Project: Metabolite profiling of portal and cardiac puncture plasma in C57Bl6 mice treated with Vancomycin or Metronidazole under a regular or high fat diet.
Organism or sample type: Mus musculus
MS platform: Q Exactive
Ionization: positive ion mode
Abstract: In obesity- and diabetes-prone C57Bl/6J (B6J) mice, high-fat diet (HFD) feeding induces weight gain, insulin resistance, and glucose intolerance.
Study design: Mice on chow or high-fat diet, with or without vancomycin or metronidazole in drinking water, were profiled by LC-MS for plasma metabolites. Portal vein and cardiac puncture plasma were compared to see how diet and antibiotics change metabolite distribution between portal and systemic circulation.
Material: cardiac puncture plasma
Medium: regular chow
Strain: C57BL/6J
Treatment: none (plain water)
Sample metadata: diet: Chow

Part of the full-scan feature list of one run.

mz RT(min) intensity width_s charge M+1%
76.271 2.88 3.4e5 4 - -
285.045 2.88 2.0e5 55 - -
127.049 2.88 2.8e6 3 - -
157.023 2.89 2.1e5 15 - -
76.271 2.90 5.5e5 8 - -
76.271 2.90 4.4e5 1 - -
172.096 2.91 4.3e5 12 - -
158.080 2.91 3.4e5 12 - -
137.070 2.91 3.0e5 11 - -
336.050 2.91 2.7e5 54 - -
181.052 2.91 1.3e6 18 - -
160.096 2.91 4.6e5 15 - -
131.533 2.91 7.2e5 1 - -
111.020 2.91 6.1e5 1 - -
144.981 2.91 2.9e5 1 - -
112.017 2.91 2.6e5 1 - -
132.530 2.91 2.3e5 1 - -
319.163 2.92 1.9e5 16 1 23
267.095 2.94 2.8e5 16 1 14
221.120 2.95 4.4e5 19 - -
337.173 2.95 6.9e5 18 - -
709.066 2.95 2.5e5 53 - -
127.049 2.98 2.3e6 2 - -
179.127 2.98 3.9e5 18 - -
117.054 2.98 2.6e5 18 - -
404.261 2.99 4.0e5 18 1 28
499.054 2.99 2.5e5 54 - -
369.185 2.99 2.4e5 20 - -
497.057 2.99 2.0e5 55 - -
127.049 3.01 2.1e6 2 - -
133.049 3.01 3.9e5 21 - -
76.384 3.01 2.5e5 11 - -
156.065 3.01 2.1e5 17 - -
127.049 3.03 1.7e6 3 - -
715.057 3.03 4.4e5 55 - -
338.047 3.04 5.2e5 54 - -
711.063 3.04 4.7e5 54 - -
160.132 3.04 3.9e5 16 - -
448.048 3.04 2.4e5 54 - -
91.021 3.04 3.3e5 11 - -
717.054 3.04 2.8e5 53 - -
262.036 3.04 2.1e5 7 - -
444.054 3.05 3.1e5 54 - -
246.078 3.05 4.1e5 22 - -
347.121 3.07 1.3e6 18 - -
128.045 3.07 5.1e5 16 1 6
76.384 3.07 2.8e5 6 - -
115.038 3.07 2.0e5 21 - -
97.039 3.08 3.5e5 13 - -
86.096 3.09 6.1e5 9 - -
144.981 3.09 2.6e5 1 - -
131.117 3.10 1.5e6 8 - -
203.076 3.10 5.8e5 16 - -
446.051 3.10 3.5e5 53 - -
171.050 3.10 2.8e5 17 - -
230.137 3.10 6.2e5 14 - -
131.117 3.12 1.4e6 1 - -
111.055 3.13 5.1e5 11 - -
130.086 3.13 6.8e5 14 1 8
348.124 3.13 2.8e5 17 - -
251.101 3.15 9.9e5 13 1 14
100.075 3.16 3.8e5 26 - -
76.384 3.16 3.1e5 2 - -
686.510 3.17 3.3e5 4 - -
212.163 3.17 6.6e5 19 - -
130.049 3.17 4.7e5 9 1 8
208.096 3.17 2.0e5 13 - -
131.117 3.17 1.5e6 10 - -
194.047 3.17 1.0e6 9 - -
270.187 3.19 5.1e5 19 - -
76.383 3.19 3.2e5 4 - -
76.382 3.19 2.4e5 1 - -
686.524 3.19 2.5e5 23 1 34
76.271 3.21 7.1e5 6 - -
668.453 3.22 6.0e5 28 1 42
331.268 3.22 4.9e5 19 - -
76.272 3.24 9.4e5 1 - -
708.445 3.24 7.3e5 10 1 37
86.096 3.24 5.6e5 3 - -
76.272 3.25 1.1e6 19 - -
731.521 3.25 7.6e5 11 1 37
223.153 3.25 5.5e5 20 - -
146.080 3.25 4.7e5 16 - -
76.384 3.25 4.0e5 7 - -
76.382 3.25 2.5e5 4 - -
124.086 3.25 4.6e5 2 - -
76.272 3.28 9.5e5 9 - -
144.981 3.30 2.1e6 1 - -
146.979 3.30 9.9e5 1 - -
632.166 3.32 2.4e6 13 1 45
687.166 3.32 3.4e5 15 - -
74.351 3.33 4.1e5 6 - -
634.173 3.33 2.6e5 13 - -
619.158 3.34 3.7e5 9 1 39
74.350 3.34 2.4e5 5 - -
649.169 3.34 2.8e5 8 1 38
655.152 3.34 2.1e5 13 - -
614.176 3.35 1.1e6 10 - -
648.161 3.35 2.1e5 9 - -
618.177 3.35 1.4e6 11 - -
665.164 3.35 4.3e5 7 1 41
611.245 3.35 4.0e5 10 - -
668.182 3.35 2.7e5 12 - -
658.201 3.35 2.4e5 10 1 25
656.125 3.35 2.2e5 9 - -
615.180 3.36 4.2e5 10 - -
654.126 3.37 4.1e5 9 - -
144.981 3.37 2.6e6 1 - -
652.148 3.37 2.0e6 12 1 40
146.979 3.37 1.4e6 1 - -
667.179 3.37 7.3e5 12 - -
684.137 3.37 6.5e5 8 - -
657.198 3.37 5.3e5 11 - -
125.090 3.37 2.7e5 12 - -
685.139 3.38 2.4e5 7 - -
199.143 3.39 1.2e6 14 - -
685.168 3.39 9.5e5 16 - -
700.132 3.39 6.1e5 9 1 49
672.175 3.39 1.5e6 12 1 21
668.142 3.40 1.7e6 13 - -
774.213 3.40 7.5e5 9 - -
654.147 3.40 4.9e5 11 - -
631.157 3.42 4.5e5 14 - -
74.351 3.42 4.5e5 4 - -
670.141 3.42 4.5e5 15 - -
686.171 3.42 3.9e5 16 - -
116.045 3.42 5.5e5 3 - -
114.091 3.42 4.6e5 16 - -
775.216 3.42 3.4e5 9 - -
790.208 3.42 1.9e5 8 1 46
116.045 3.44 8.0e5 1 - -
667.135 3.45 1.8e6 15 - -
74.060 3.45 2.3e5 14 - -
674.129 3.46 2.2e5 10 - -
697.205 3.47 3.2e5 12 1 45
165.111 3.47 4.5e5 18 - -
669.130 3.48 4.1e5 15 - -
702.103 3.48 1.9e5 7 1 36
299.977 3.49 2.1e5 15 - -
703.134 3.50 5.1e5 8 1 46
650.131 3.50 3.6e5 7 - -
666.126 3.51 4.7e5 18 - -
651.138 3.51 2.9e5 17 - -
132.065 3.52 2.2e5 12 - -
208.063 3.53 5.6e5 10 1 8
114.054 3.55 2.7e5 12 - -
157.071 3.56 2.2e5 14 - -
281.194 3.56 2.0e5 20 - -
211.188 3.57 9.8e5 14 - -
160.054 3.59 4.8e5 14 - -
156.039 3.60 4.1e5 15 - -
211.070 3.60 2.0e5 15 - -
121.067 3.61 5.4e5 12 1 6
199.045 3.62 3.9e5 15 - -
116.045 3.62 2.7e6 14 1 3
231.071 3.62 2.3e6 15 - -
188.065 3.62 1.3e6 16 - -
131.056 3.63 2.9e5 12 - -
181.032 3.65 6.4e5 10 1 6
135.101 3.65 2.5e5 82 - -
134.026 3.66 1.6e6 5 - -
147.076 3.66 9.5e5 5 - -
115.050 3.66 6.3e5 10 - -
242.030 3.66 5.5e5 12 - -
251.076 3.66 3.2e5 16 - -
123.050 3.67 2.4e5 3 - -
285.092 3.67 2.3e5 9 - -
123.051 3.67 1.9e5 2 - -
130.049 3.69 1.2e6 5 - -
218.137 3.69 2.8e5 13 - -
241.038 3.70 4.1e5 12 - -
177.040 3.70 3.3e5 11 - -
130.031 3.70 2.0e5 10 - -
309.149 3.71 3.0e5 10 - -
307.133 3.72 2.4e5 9 - -
247.091 3.72 1.1e6 18 - -
226.142 3.73 1.0e6 15 1 14
88.021 3.73 2.0e5 13 - -
134.026 3.73 1.8e6 4 - -
129.065 3.73 1.3e6 7 - -
310.145 3.73 6.4e5 9 - -
414.118 3.73 4.4e5 10 1 15
529.357 3.73 3.6e5 11 1 29
726.141 3.73 3.1e5 11 1 45
137.045 3.73 2.7e5 17 - -
275.104 3.73 2.5e5 15 - -
210.113 3.74 1.8e6 7 1 7
130.049 3.74 1.7e6 10 - -
147.076 3.74 1.4e6 9 1 7
193.087 3.74 1.3e6 7 1 7
224.039 3.74 9.6e5 12 1 8
162.021 3.74 7.5e5 12 - -
222.024 3.74 6.7e5 12 - -
185.127 3.74 6.2e5 12 - -
256.029 3.74 5.2e5 13 1 9
308.129 3.74 4.5e5 9 - -
216.122 3.74 4.4e5 14 1 13
124.052 3.74 3.9e5 10 - -
218.101 3.74 3.6e5 13 - -
413.122 3.74 3.1e5 11 - -
178.032 3.74 2.4e5 12 - -
192.090 3.74 3.1e5 8 - -
209.117 3.75 4.9e5 8 - -
208.098 3.75 4.7e5 9 - -
314.085 3.76 1.7e6 9 1 7
313.089 3.76 9.1e5 9 - -
158.080 3.76 2.2e5 11 - -
123.050 3.77 3.7e5 5 - -
123.059 3.77 3.4e5 4 - -
123.050 3.78 3.5e5 4 - -
399.257 3.78 2.1e5 15 - -
238.142 3.79 2.4e5 11 - -
160.071 3.79 2.0e5 12 - -
162.075 3.81 3.0e5 13 - -
200.091 3.81 2.3e5 12 - -
133.085 3.81 2.7e5 20 - -
123.059 3.82 2.3e5 2 - -
90.054 3.83 2.1e5 11 - -
209.137 3.83 8.3e5 15 1 11
230.101 3.83 5.8e5 13 1 13
190.070 3.83 5.0e5 12 - -
250.986 3.83 3.8e5 33 - -
172.059 3.83 3.3e5 11 - -
132.065 3.83 3.0e5 11 - -
241.091 3.83 2.6e5 13 - -
248.111 3.83 2.3e5 13 - -
302.121 3.84 1.7e6 15 1 14
168.122 3.86 7.0e5 16 - -
89.059 3.86 2.6e5 24 - -
152.099 3.89 2.1e5 16 - -
86.060 3.94 2.4e5 8 - -
498.285 4.00 4.9e5 12 1 30
480.275 4.00 4.2e5 13 1 34
121.039 4.03 1.5e6 5 - -
146.059 4.03 4.7e5 8 - -
267.178 4.04 4.9e5 13 - -
462.194 4.04 2.7e5 8 1 24
136.061 4.05 2.9e5 11 - -
284.204 4.06 2.1e5 15 - -
201.061 4.06 2.9e5 11 - -
316.084 4.07 4.0e5 5 - -
664.191 4.07 2.0e5 6 - -
145.049 4.07 3.5e5 4 - -
717.194 4.07 2.1e5 6 1 49
212.112 4.08 8.9e5 3 1 6
107.052 4.08 5.6e5 11 - -
171.101 4.08 5.2e5 6 - -
153.090 4.08 3.7e5 6 - -
163.059 4.08 3.0e5 3 - -
180.086 4.08 2.9e5 3 - -
228.194 4.08 2.3e5 15 - -
128.106 4.08 2.2e5 8 - -
183.075 4.08 2.1e5 8 - -
194.047 4.09 7.4e5 9 - -
116.070 4.09 7.0e5 7 - -
189.061 4.09 5.0e5 16 - -
146.055 4.09 4.6e5 12 - -
219.075 4.09 4.1e5 40 - -
115.045 4.09 3.4e5 2 - -
202.106 4.09 2.7e5 7 - -
147.050 4.09 2.3e5 16 - -
187.095 4.09 2.0e5 9 - -
178.052 4.09 1.9e5 3 - -
190.106 4.09 6.4e5 10 - -
104.045 4.09 3.5e5 12 - -
172.096 4.09 2.0e5 6 - -
116.053 4.09 1.8e6 2 - -
195.112 4.10 3.2e5 9 - -
133.053 4.11 2.4e5 3 - -
682.120 4.11 2.4e5 6 - -
327.137 4.11 2.4e5 8 - -
670.178 4.12 6.4e5 8 - -
671.173 4.12 5.2e5 8 1 39
697.205 4.12 3.9e5 9 1 49
133.067 4.12 2.9e5 2 - -
342.246 4.12 2.6e5 11 - -
632.166 4.12 2.0e5 6 - -
115.055 4.12 1.9e5 9 - -
133.054 4.12 5.7e5 4 - -
188.073 4.12 4.4e5 12 - -
214.179 4.12 4.3e5 8 - -
283.173 4.12 2.8e5 63 - -
382.168 4.12 2.2e5 3 - -
616.171 4.13 1.5e6 9 1 40
667.135 4.13 7.1e5 7 - -
231.071 4.13 4.9e5 10 - -
679.121 4.13 4.3e5 8 - -
225.158 4.13 2.9e5 8 - -
600.464 4.13 2.7e5 6 - -
669.174 4.13 1.5e6 8 - -
133.065 4.13 7.0e5 8 - -
717.158 4.13 7.0e5 5 1 41
115.054 4.13 5.0e5 8 - -
203.076 4.13 4.9e5 8 - -
128.045 4.13 4.9e5 8 - -
115.046 4.13 4.6e5 7 - -
652.148 4.13 2.8e5 7 - -
232.189 4.13 2.8e5 7 - -
171.050 4.13 2.4e5 8 - -
248.163 4.13 2.0e5 7 - -
715.117 4.13 1.9e5 6 - -
480.789 4.13 2.7e6 8 - -
484.785 4.13 8.9e5 8 1 14
202.070 4.13 2.6e5 17 - -
498.761 4.13 2.3e5 9 - -
748.222 4.14 4.2e5 5 1 48
155.042 4.14 1.6e6 7 - -
478.792 4.14 9.4e5 8 1 12
178.118 4.14 9.2e5 6 1 13
133.055 4.14 7.3e5 3 - -
115.045 4.14 4.7e5 6 - -
664.156 4.14 4.3e5 5 1 58
668.141 4.14 3.2e5 9 - -
369.349 4.14 3.1e5 6 1 31
441.326 4.14 2.9e5 10 - -
700.130 4.14 2.3e5 6 1 49
719.156 4.14 2.3e5 6 - -
265.112 4.15 6.7e5 5 1 11
274.126 4.15 4.2e5 10 1 10
174.956 4.15 2.1e5 8 - -
116.053 4.16 2.8e6 4 - -
134.057 4.16 8.7e5 8 - -
147.075 4.16 8.2e5 9 - -
91.058 4.16 6.5e5 8 - -
116.046 4.16 4.9e5 8 - -
496.763 4.16 2.6e5 8 - -
481.793 4.16 2.5e5 7 - -
482.787 4.17 2.6e6 8 1 10
188.066 4.17 3.1e5 12 - -
162.054 4.17 3.4e5 10 - -
111.020 4.17 2.1e5 14 - -
279.132 4.18 4.2e5 8 - -
72.044 4.18 3.1e5 8 - -
267.057 4.18 2.2e6 9 - -
295.126 4.18 4.6e5 9 - -
510.203 4.18 2.7e5 5 - -
176.037 4.18 2.2e5 11 - -
669.133 4.18 2.1e5 8 - -
73.039 4.19 4.7e5 8 - -
194.065 4.20 1.2e6 13 - -
204.085 4.20 1.1e6 12 - -
503.865 4.20 4.1e5 7 - -
505.863 4.20 4.0e5 6 - -
287.108 4.20 1.0e6 8 1 12
184.059 4.20 4.8e5 16 - -
470.348 4.20 2.7e5 11 2 56
268.060 4.20 2.3e5 8 - -
158.080 4.21 1.2e6 7 1 9
176.091 4.21 4.0e5 7 - -
282.152 4.22 8.0e5 8 - -
85.039 4.22 2.5e5 13 - -
113.023 4.22 2.4e5 9 - -
499.368 4.22 1.9e5 10 - -
177.038 4.22 8.6e5 9 - -
501.051 4.23 5.7e5 44 - -
218.064 4.23 4.3e5 8 - -
310.183 4.23 3.9e5 7 1 15
159.028 4.23 1.9e6 9 1 7
144.065 4.23 4.7e5 12 - -
247.116 4.23 3.0e5 8 - -
344.225 4.24 1.9e5 70 - -
212.148 4.24 3.6e5 12 - -
503.048 4.24 2.7e5 34 - -
217.088 4.24 2.4e5 12 - -
707.069 4.25 2.2e5 31 - -
717.054 4.25 8.6e5 33 - -
196.125 4.25 5.2e5 11 - -
298.094 4.26 2.9e5 8 1 17
497.057 4.27 5.8e5 43 - -
395.926 4.27 3.5e5 8 1 11
95.012 4.27 3.0e5 8 - -
248.093 4.27 2.3e5 10 - -
164.037 4.27 2.2e5 9 - -
271.090 4.27 2.0e5 10 - -
216.085 4.28 2.6e6 10 - -
446.051 4.28 1.1e6 48 - -
155.044 4.28 8.4e5 8 - -
374.090 4.28 6.9e5 7 1 19
198.075 4.28 6.3e5 9 - -
217.103 4.28 5.7e5 8 - -
286.101 4.28 3.0e5 10 - -
209.054 4.28 2.2e6 9 1 9
715.057 4.28 1.5e6 33 - -
179.044 4.28 6.0e5 10 1 9
154.060 4.28 5.5e5 10 - -
342.042 4.28 5.5e5 31 - -
391.050 4.28 4.2e5 33 - -
133.085 4.28 2.7e5 13 - -
495.060 4.28 2.4e5 29 - -
314.089 4.28 2.2e5 6 - -
170.080 4.28 2.1e5 10 - -
288.142 4.28 2.1e5 9 - -
287.042 4.28 4.1e5 18 - -
397.924 4.29 7.3e5 8 - -
399.922 4.29 3.7e5 7 - -
448.048 4.30 6.6e5 33 - -
713.060 4.30 1.9e6 33 1 11
340.044 4.30 1.4e6 31 - -
138.054 4.30 1.4e6 9 - -
186.075 4.30 1.1e6 9 1 8
